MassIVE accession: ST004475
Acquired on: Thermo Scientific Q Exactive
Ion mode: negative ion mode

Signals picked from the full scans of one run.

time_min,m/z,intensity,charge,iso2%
12.77,218.006,8.5e4,-,-
12.77,202.026,7.0e4,-,-
12.77,289.129,3.0e4,-,-
12.78,205.072,5.5e4,-,-
12.80,246.981,6.3e4,-,-
12.80,105.955,3.9e4,-,-
12.81,141.071,1.6e5,-,-
12.81,140.964,1.6e5,-,-
12.81,83.001,3.4e4,-,-
12.83,161.046,1.2e5,-,-
12.85,132.982,3.0e4,-,-
12.88,115.004,7.3e4,-,-
12.88,177.040,5.5e4,-,-
12.89,191.056,6.7e4,-,-
12.90,203.056,4.2e4,-,-
12.90,121.072,2.8e4,-,-
12.91,96.976,1.0e5,-,-
12.91,96.939,6.0e4,-,-
12.91,98.972,4.7e4,-,-
12.92,189.040,5.1e4,-,-
12.93,140.964,1.5e5,-,-
12.93,162.893,3.0e4,-,-
12.96,175.025,4.8e4,-,-
12.96,240.871,3.0e4,-,-
12.97,171.911,3.3e4,-,-
12.97,205.035,3.0e4,-,-
12.99,140.963,1.5e5,-,-
12.99,196.976,4.6e4,-,-
12.99,98.956,3.1e4,-,-
13.01,136.892,6.4e4,-,-
13.02,156.999,1.0e5,-,-
13.05,111.009,2.4e5,-,-
13.05,117.929,1.1e5,-,-
13.05,160.936,9.9e4,-,-
13.05,236.953,5.8e4,-,-
13.05,115.921,4.7e4,-,-
13.06,192.911,4.8e4,-,-
13.06,173.009,3.4e4,-,-
13.07,158.939,2.5e5,-,-
13.07,195.906,1.3e5,-,-
13.07,196.895,9.3e4,-,-
13.08,134.895,1.8e5,-,-
13.08,97.000,9.1e4,-,-
13.08,505.988,7.5e4,-,-
13.08,114.934,5.0e4,-,-
13.09,176.936,9.7e4,-,-
13.09,294.993,8.4e4,-,-
13.09,159.939,4.8e4,-,-
13.12,140.963,1.5e5,-,-
13.12,96.939,1.0e5,-,-
13.12,78.936,3.3e4,-,-
13.13,194.946,2.2e5,-,-
13.13,293.997,3.0e4,-,-
13.13,254.913,2.9e4,-,-
13.14,336.888,4.6e4,-,-
13.14,314.906,4.4e4,-,-
13.14,217.108,2.8e4,-,-
13.15,174.947,2.4e5,-,-
13.15,98.974,6.0e4,-,-
13.15,105.955,3.1e4,-,-
13.16,97.000,9.8e4,-,-
13.16,159.965,7.1e4,-,-
13.16,155.063,3.6e4,-,-
13.17,141.071,1.5e5,-,-
13.17,83.049,3.9e4,-,-
13.17,78.981,3.3e4,-,-
13.17,121.072,2.8e4,-,-
13.19,140.964,1.4e5,-,-
13.19,96.939,9.0e4,-,-
13.19,83.001,3.7e4,-,-
13.19,154.940,3.7e4,-,-
13.19,78.937,2.9e4,-,-
13.26,105.955,3.0e4,-,-
13.30,141.071,1.2e5,-,-
13.30,97.001,7.7e4,-,-
13.41,96.939,7.1e4,-,-
13.41,120.987,2.8e4,-,-
13.42,140.963,1.5e5,-,-
13.42,154.940,3.7e4,-,-
13.48,97.000,6.3e4,-,-
13.49,105.955,3.0e4,-,-
13.50,83.049,3.6e4,-,-
13.52,96.939,5.8e4,-,-
13.53,141.070,1.2e5,-,-
13.56,155.064,3.2e4,-,-
13.58,140.963,1.5e5,-,-
13.58,96.939,5.7e4,-,-
13.58,154.940,3.7e4,-,-
13.58,83.001,3.5e4,-,-
13.60,97.000,5.5e4,-,-
13.64,97.000,5.9e4,-,-
13.65,143.108,1.4e5,-,-
13.65,105.955,3.0e4,-,-
13.71,141.071,1.2e5,-,-
13.72,97.001,4.6e4,-,-
13.72,155.064,3.0e4,-,-
13.74,105.955,2.9e4,-,-
13.78,141.071,1.5e5,-,-
13.78,83.049,3.8e4,-,-
13.78,121.072,2.8e4,-,-
13.80,154.940,3.7e4,-,-
13.80,83.001,3.5e4,-,-
13.81,140.963,1.5e5,-,-
13.83,115.004,3.3e4,-,-
13.84,155.063,3.9e4,-,-
13.85,140.964,1.2e5,-,-
13.86,157.123,1.8e5,-,-
13.86,129.092,7.2e4,-,-
13.96,141.071,1.2e5,-,-
13.96,96.939,4.9e4,-,-
13.98,120.987,2.8e4,-,-
14.00,105.955,3.1e4,-,-
14.04,140.963,1.5e5,-,-
14.04,171.139,1.1e5,-,-
14.08,156.999,1.2e5,-,-
14.10,97.000,4.8e4,-,-
14.11,115.077,1.3e5,-,-
14.12,154.941,3.4e4,-,-
14.12,83.001,3.1e4,-,-
14.12,120.988,2.8e4,-,-
14.20,98.974,3.0e4,-,-
14.28,140.963,1.5e5,-,-
14.28,154.940,4.0e4,-,-
14.28,83.001,3.8e4,-,-
14.30,98.974,3.0e4,-,-
14.32,141.071,1.7e5,-,-
14.32,280.957,3.4e4,-,-
14.32,154.941,2.7e4,-,-
14.36,140.963,1.6e5,-,-
14.38,97.000,4.5e4,-,-
14.38,155.064,3.8e4,-,-
14.39,96.939,4.2e4,-,-
14.39,105.955,2.8e4,-,-
14.40,140.964,1.5e5,-,-
14.44,115.004,3.2e4,-,-
14.46,116.035,2.4e5,-,-
14.46,130.051,1.3e5,-,-
14.46,144.067,1.1e5,-,-
14.46,90.028,1.0e5,-,-
14.46,92.035,1.0e5,-,-
14.46,158.082,9.8e4,-,-
14.46,124.052,8.7e4,-,-
14.46,72.993,6.3e4,-,-
14.46,83.049,5.7e4,-,-
14.46,172.098,5.5e4,-,-
14.46,127.015,4.9e4,-,-
14.46,89.051,4.5e4,-,-
14.46,141.030,4.1e4,-,-
14.46,112.999,3.4e4,-,-
14.46,83.001,3.2e4,-,-
14.47,141.071,1.2e5,-,-
14.53,246.981,5.0e4,-,-
14.61,141.071,1.1e5,-,-
14.64,156.999,1.3e5,-,-
14.65,140.963,1.5e5,-,-
14.73,176.984,3.3e4,-,-
14.73,105.955,3.0e4,-,-
14.78,105.955,3.1e4,-,-
14.80,155.063,3.9e4,-,-
14.83,154.940,3.9e4,-,-
14.83,83.001,3.6e4,-,-
14.84,120.987,2.8e4,-,-
14.92,120.017,2.8e4,-,-
14.94,143.991,5.8e4,-,-
14.98,141.070,1.4e5,-,-
15.02,204.971,5.5e4,-,-
15.02,96.939,3.6e4,-,-
15.12,140.963,1.4e5,-,-
15.15,96.939,4.2e4,-,-
15.15,154.940,3.9e4,-,-
15.21,76.970,8.6e4,-,-
15.21,198.954,5.9e4,-,-
15.24,141.071,1.5e5,-,-
15.24,97.000,4.5e4,-,-
15.28,96.977,6.0e4,-,-
15.30,293.176,2.0e5,-,-
15.30,124.052,9.9e4,-,-
15.30,158.082,8.7e4,-,-
15.30,172.098,6.7e4,-,-
15.30,144.067,5.9e4,-,-
15.30,255.197,3.8e4,-,-
15.30,83.001,3.6e4,-,-
15.30,155.064,3.2e4,-,-
15.30,83.050,3.1e4,-,-
15.31,105.955,3.6e4,-,-
15.35,115.004,3.8e4,-,-
15.37,140.964,1.6e5,-,-
15.41,141.071,1.7e5,-,-
15.43,189.041,4.0e4,-,-
15.43,299.006,2.9e4,-,-
15.44,140.963,1.7e5,-,-
15.44,142.996,3.4e4,-,-
15.45,293.176,3.1e5,1,-
15.45,130.051,2.3e5,-,-
15.45,141.071,1.8e5,-,-
15.45,105.017,1.8e5,-,-
15.45,158.939,1.5e5,-,-
15.45,92.034,1.4e5,-,-
15.45,158.082,1.4e5,-,-
15.45,144.067,1.4e5,-,-
15.45,104.021,9.3e4,-,-
15.45,352.213,8.5e4,-,-
15.45,271.228,7.0e4,-,-
15.45,172.098,6.9e4,-,-
15.45,127.015,6.7e4,-,-
15.45,116.973,5.2e4,-,-
15.45,165.038,5.2e4,-,-
15.45,83.001,4.6e4,-,-
15.45,104.044,4.0e4,-,-
15.45,120.988,3.9e4,-,-
15.45,191.113,3.6e4,-,-
15.45,186.114,3.5e4,-,-
15.45,112.999,3.4e4,-,-
15.45,217.108,3.2e4,-,-
15.45,215.165,2.9e4,-,-
15.45,227.165,2.8e4,-,-
15.47,154.947,1.7e5,-,-
15.47,140.964,1.6e5,-,-
15.47,96.939,5.4e4,-,-
15.47,173.957,4.2e4,-,-
15.47,189.077,3.6e4,-,-
15.47,154.941,3.3e4,-,-
15.47,159.939,3.3e4,-,-
15.48,136.863,2.9e4,-,-
15.48,220.996,2.8e4,-,-
15.50,127.997,7.6e4,-,-
15.50,202.026,6.0e4,-,-
15.50,196.994,4.2e4,-,-
15.51,118.051,6.7e4,-,-
15.51,115.004,6.4e4,-,-
15.51,122.061,6.4e4,-,-
15.51,224.803,4.7e4,-,-
15.51,134.866,4.0e4,-,-
15.51,129.077,3.1e4,-,-
15.51,94.992,2.8e4,-,-
15.52,74.024,1.8e5,-,-
15.52,94.030,1.1e5,-,-
15.52,97.041,8.3e4,-,-
15.52,203.023,6.3e4,-,-
15.52,137.072,4.1e4,-,-
15.52,120.987,3.5e4,-,-
15.52,115.051,3.3e4,-,-
15.52,112.051,2.8e4,-,-
15.53,174.992,1.9e5,-,-
15.53,215.838,1.2e5,-,-
15.53,179.056,6.2e4,-,-
15.53,97.001,5.7e4,-,-
15.53,132.982,3.9e4,-,-
15.53,505.988,3.7e4,-,-
15.55,99.006,2.5e5,-,-
15.55,235.954,1.9e5,-,-
15.55,96.976,1.7e5,-,-
15.55,175.025,3.5e4,-,-
15.56,143.916,1.2e5,-,-
15.56,98.972,8.5e4,-,-
15.56,217.836,5.7e4,-,-
15.56,114.934,5.3e4,-,-
15.57,134.895,2.0e5,-,-
15.57,99.926,1.8e5,-,-
15.57,129.020,1.3e5,-,-
15.57,117.929,1.2e5,-,-
15.57,163.025,9.1e4,-,-
15.57,336.888,8.4e4,-,-
15.57,140.964,8.3e4,-,-
15.57,173.009,6.8e4,-,-
15.57,298.932,6.8e4,-,-
15.57,136.892,6.6e4,-,-
15.57,205.035,6.3e4,-,-
15.57,121.072,3.5e4,-,-
15.57,161.914,3.2e4,-,-
15.57,456.846,2.9e4,-,-
15.58,216.928,3.1e5,-,-
15.58,159.965,1.8e5,-,-
15.58,314.906,1.4e5,-,-
15.58,274.872,8.7e4,-,-
15.58,88.040,7.8e4,-,-
15.58,197.895,7.8e4,-,-
15.58,198.918,7.4e4,-,-
15.58,177.040,7.2e4,-,-
15.58,412.882,6.2e4,-,-
15.58,213.015,5.7e4,-,-
15.58,254.959,5.7e4,-,-
15.58,80.963,5.4e4,-,-
15.58,434.864,4.6e4,-,-
15.58,307.140,4.3e4,-,-
15.58,194.937,4.2e4,-,-
15.58,168.067,4.2e4,-,-
15.58,127.051,3.8e4,-,-
15.58,188.905,3.5e4,-,-
15.58,301.129,3.1e4,-,-
15.58,219.051,3.0e4,-,-
15.58,198.893,2.9e4,-,-
15.59,131.071,3.3e5,-,-
15.59,130.051,3.2e5,-,-
15.59,155.071,2.9e5,1,-
15.59,185.082,2.7e5,-,-
15.59,128.035,2.5e5,-,-
15.59,144.067,2.4e5,-,-
15.59,112.041,2.3e5,-,-
15.59,113.061,2.2e5,-,-
15.59,293.176,2.2e5,-,-
15.59,199.098,2.2e5,-,-
15.59,126.056,2.2e5,-,-
15.59,159.066,2.2e5,-,-
15.59,92.034,2.2e5,-,-
15.59,158.082,2.2e5,-,-
15.59,171.066,2.1e5,-,-
15.59,184.098,2.0e5,-,-
15.59,145.087,2.0e5,-,-
15.59,186.104,2.0e5,-,-
15.59,118.051,1.8e5,-,-
15.59,95.025,1.8e5,-,-
15.59,123.057,1.7e5,-,-
15.59,141.070,1.7e5,-,-
15.59,127.040,1.6e5,-,-
15.59,82.041,1.6e5,-,-
15.59,99.045,1.5e5,-,-
15.59,224.166,1.5e5,-,-
15.59,124.040,1.4e5,-,-
15.59,172.098,1.3e5,-,-
15.59,136.040,1.2e5,-,-
15.59,213.150,1.2e5,-,-
15.59,157.051,1.2e5,-,-
15.59,159.103,1.1e5,-,-
15.59,138.980,1.1e5,-,-
15.59,173.082,1.1e5,-,-
15.59,185.118,1.1e5,-,-
15.59,269.212,1.0e5,-,-
15.59,173.118,1.0e5,-,-
15.59,215.051,1.0e5,-,-
15.59,150.056,9.8e4,-,-
15.59,108.046,9.6e4,-,-
15.59,72.993,9.6e4,-,-
15.59,144.045,9.5e4,-,-
15.59,122.025,9.3e4,-,-
15.59,164.072,9.2e4,-,-
15.59,297.243,9.0e4,-,-
15.59,187.098,8.9e4,-,-
15.59,133.051,8.7e4,-,-
15.59,243.124,8.7e4,-,-
15.59,125.055,8.7e4,-,-
15.59,110.036,8.4e4,-,-
15.59,151.051,8.2e4,-,-
15.59,271.228,8.0e4,-,-
15.59,118.041,7.9e4,-,-
15.59,219.087,7.9e4,-,-
15.59,94.972,7.8e4,-,-
15.59,110.025,7.5e4,-,-
15.59,105.019,7.2e4,-,-
15.59,99.009,7.1e4,-,-
15.59,305.161,7.0e4,-,-
15.59,142.051,6.9e4,-,-
15.59,241.108,6.9e4,-,-
15.59,352.213,6.7e4,-,-
15.59,167.071,6.7e4,-,-
15.59,86.025,6.5e4,-,-
15.59,141.030,6.3e4,-,-
15.59,125.036,6.2e4,-,-
15.59,99.020,6.1e4,-,-
15.59,299.202,6.0e4,-,-
15.59,169.051,5.9e4,-,-
15.59,165.078,5.9e4,-,-
15.59,127.077,5.7e4,-,-
15.59,201.113,5.7e4,-,-
15.59,118.030,5.6e4,-,-
15.59,255.197,5.5e4,-,-
15.59,165.067,5.3e4,-,-
15.59,139.020,5.2e4,-,-
15.59,233.103,5.1e4,-,-
15.59,99.047,4.8e4,-,-
15.59,152.072,4.8e4,-,-
15.59,137.061,4.7e4,-,-
15.59,321.156,4.7e4,-,-
15.59,187.134,4.6e4,-,-
15.59,257.139,4.6e4,-,-
15.59,84.022,4.5e4,-,-
15.59,227.129,4.5e4,-,-
15.59,186.114,4.5e4,-,-
15.59,128.072,4.5e4,-,-
15.59,139.051,4.4e4,-,-
15.59,95.050,4.4e4,-,-
15.59,253.145,4.4e4,-,-
15.59,152.047,4.3e4,-,-
15.59,138.056,4.2e4,-,-
15.59,123.035,4.1e4,-,-
15.59,158.072,4.0e4,-,-
15.59,92.025,3.9e4,-,-
15.59,213.113,3.9e4,-,-
15.59,140.072,3.9e4,-,-
15.59,153.067,3.9e4,-,-
15.59,201.150,3.9e4,-,-
15.59,154.087,3.8e4,-,-
15.59,195.102,3.7e4,-,-
15.59,225.113,3.7e4,-,-
15.59,153.056,3.7e4,-,-
15.59,109.030,3.7e4,-,-
15.59,139.077,3.6e4,-,-
15.59,163.040,3.6e4,-,-
15.59,291.145,3.6e4,-,-
15.59,104.035,3.6e4,-,-
